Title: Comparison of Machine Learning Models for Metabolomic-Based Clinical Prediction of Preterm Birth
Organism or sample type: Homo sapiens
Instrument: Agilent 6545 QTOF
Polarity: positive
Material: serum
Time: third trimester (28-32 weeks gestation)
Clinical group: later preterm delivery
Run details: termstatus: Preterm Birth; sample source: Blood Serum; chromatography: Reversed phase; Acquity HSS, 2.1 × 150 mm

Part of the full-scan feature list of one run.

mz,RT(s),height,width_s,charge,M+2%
192.943,379,2.7e2,6,-,-
261.109,381,8.2e2,5,-,-
235.130,381,7.7e2,7,-,-
323.145,381,3.9e2,10,-,-
309.166,381,2.3e2,3,-,-
110.008,381,3.1e2,8,-,-
184.003,382,3.5e2,8,-,-
200.164,382,2.4e2,2,-,-
208.075,382,7.5e2,3,-,-
353.202,382,4.8e2,8,-,-
399.176,382,3.9e2,3,-,-
209.114,383,7.6e2,5,-,-
299.145,383,4.5e2,3,-,-
265.140,383,4.3e2,7,-,-
235.094,383,1.2e3,3,-,-
252.156,383,1.0e3,4,-,-
311.145,383,3.3e2,4,-,-
375.216,384,6.2e2,9,-,-
212.165,384,2.3e2,2,-,-
683.416,384,3.8e2,6,-,-
106.004,384,3.6e2,13,-,-
184.002,384,2.8e2,5,-,-
357.187,385,1.1e3,4,-,-
255.192,385,5.5e2,4,-,-
145.035,385,3.5e2,4,-,-
253.140,385,2.6e2,4,-,-
337.161,386,7.0e2,4,-,-
252.123,386,4.7e2,4,-,-
115.962,386,3.2e2,9,-,-
221.114,386,2.9e2,5,-,-
397.229,386,6.3e2,7,-,-
140.068,386,3.2e2,9,-,-
134.096,386,4.2e2,3,-,-
293.135,387,7.2e2,9,-,-
243.157,387,6.0e2,7,-,-
144.139,387,5.6e2,4,-,-
295.151,387,3.1e2,5,-,-
329.156,387,3.1e2,6,-,-
195.099,388,1.3e3,4,-,-
251.125,388,4.1e2,16,-,-
98.962,388,4.0e2,3,-,-
433.275,389,5.0e2,10,-,-
246.242,389,1.4e3,4,-,-
241.104,389,4.0e2,3,-,-
167.013,389,3.7e2,6,-,-
419.242,390,4.2e2,9,-,-
305.910,390,2.6e2,3,-,-
238.177,391,1.4e3,3,-,-
477.302,391,6.6e2,10,-,-
214.143,391,4.9e2,4,-,-
302.031,392,5.1e2,3,-,-
304.028,392,3.0e2,3,-,-
291.156,392,3.1e2,3,-,-
287.182,393,5.2e2,7,-,-
441.255,393,4.4e2,4,-,-
70.991,393,4.8e2,25,-,-
432.255,393,4.3e2,6,-,-
182.984,393,2.7e2,1,-,-
193.120,394,7.7e2,7,-,-
184.003,394,2.9e2,5,-,-
521.328,394,9.8e2,8,-,-
214.918,394,3.2e2,4,-,-
121.088,395,9.3e2,3,-,-
122.096,395,8.1e2,7,-,-
253.140,395,4.6e2,7,-,-
219.099,395,4.0e2,2,-,-
231.907,395,3.1e2,10,-,-
90.976,396,3.8e2,6,-,-
144.138,396,8.7e2,3,-,-
263.125,396,7.1e2,7,-,-
98.961,396,2.5e2,5,-,-
146.980,396,3.1e2,11,-,-
104.008,397,4.0e2,38,-,-
170.575,397,3.6e2,3,-,-
110.008,397,3.1e2,2,-,-
261.169,397,4.1e2,3,-,-
305.134,397,6.4e2,3,-,-
243.158,397,4.8e2,3,-,-
387.234,397,4.5e2,6,-,-
263.161,398,1.3e3,3,-,-
214.143,398,6.8e2,3,-,-
566.356,398,2.4e2,2,-,-
331.209,398,6.6e2,6,-,-
124.964,399,2.8e2,3,-,-
565.354,399,9.5e2,9,-,-
401.167,400,5.6e2,4,-,-
131.002,400,3.3e2,2,-,-
609.380,400,8.4e2,9,-,-
109.101,400,6.6e2,3,-,-
140.068,400,3.5e2,3,-,-
227.125,400,9.0e2,4,-,-
142.562,400,6.2e2,4,-,-
277.140,400,3.9e2,22,-,-
192.943,401,2.6e2,2,-,-
247.130,401,2.9e2,5,-,-
327.177,401,9.3e2,11,-,-
331.151,401,4.1e2,3,-,-
90.976,401,3.0e2,5,-,-
311.145,402,4.3e2,15,-,-
170.154,402,2.5e2,2,-,-
